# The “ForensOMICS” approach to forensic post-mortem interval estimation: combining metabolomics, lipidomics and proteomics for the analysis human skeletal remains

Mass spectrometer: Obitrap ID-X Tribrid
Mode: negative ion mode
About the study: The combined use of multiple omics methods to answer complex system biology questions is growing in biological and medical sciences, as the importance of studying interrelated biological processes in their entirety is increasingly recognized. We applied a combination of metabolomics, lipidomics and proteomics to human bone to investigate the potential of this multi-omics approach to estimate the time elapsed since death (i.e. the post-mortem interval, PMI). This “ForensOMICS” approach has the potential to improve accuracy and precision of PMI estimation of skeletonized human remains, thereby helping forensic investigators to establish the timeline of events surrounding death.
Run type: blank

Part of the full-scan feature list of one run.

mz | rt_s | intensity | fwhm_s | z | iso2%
624.861 | 626 | 2.2e4 | 12 | - | -
980.589 | 626 | 3.0e4 | 7 | 1 | -
958.716 | 626 | 2.7e4 | 8 | - | -
1027.686 | 626 | 2.4e4 | 14 | - | -
901.635 | 626 | 2.3e4 | 4 | - | -
697.408 | 626 | 2.1e4 | 4 | - | -
900.550 | 626 | 2.2e4 | 10 | - | -
527.870 | 626 | 2.1e4 | 2 | - | -
386.860 | 626 | 3.0e4 | 19 | - | -
849.630 | 626 | 2.3e4 | 6 | - | -
391.895 | 626 | 2.1e4 | 9 | - | -
684.604 | 627 | 4.1e4 | 4 | - | -
695.636 | 627 | 3.3e4 | 5 | - | -
630.809 | 627 | 2.9e4 | 9 | - | -
799.427 | 627 | 2.6e4 | 3 | - | -
840.786 | 627 | 2.6e4 | 13 | - | -
662.827 | 627 | 2.5e4 | 17 | - | -
637.321 | 627 | 2.3e4 | 4 | - | -
922.594 | 627 | 2.2e4 | 5 | - | -
698.795 | 627 | 2.3e4 | 7 | - | -
923.602 | 627 | 3.0e4 | 12 | - | -
949.591 | 627 | 2.8e4 | 4 | - | -
601.376 | 627 | 2.4e4 | 5 | - | -
932.616 | 627 | 2.4e4 | 4 | - | -
352.910 | 627 | 2.3e4 | 24 | - | -
1104.666 | 627 | 2.3e4 | 6 | 1 | -
897.654 | 627 | 2.1e4 | 3 | - | -
1032.624 | 627 | 2.0e4 | 2 | - | -
377.243 | 627 | 3.1e4 | 18 | - | -
774.797 | 627 | 2.8e4 | 14 | - | -
948.612 | 627 | 2.2e4 | 4 | - | -
929.593 | 628 | 2.0e4 | 5 | - | -
642.835 | 628 | 2.4e4 | 23 | - | -
994.634 | 628 | 2.2e4 | 4 | - | -
518.300 | 628 | 2.3e4 | 15 | - | -
413.265 | 628 | 2.2e4 | 21 | - | -
618.349 | 628 | 2.1e4 | 5 | - | -
915.606 | 628 | 3.3e4 | 11 | - | -
905.604 | 628 | 2.9e4 | 4 | - | -
1070.730 | 628 | 2.5e4 | 4 | - | -
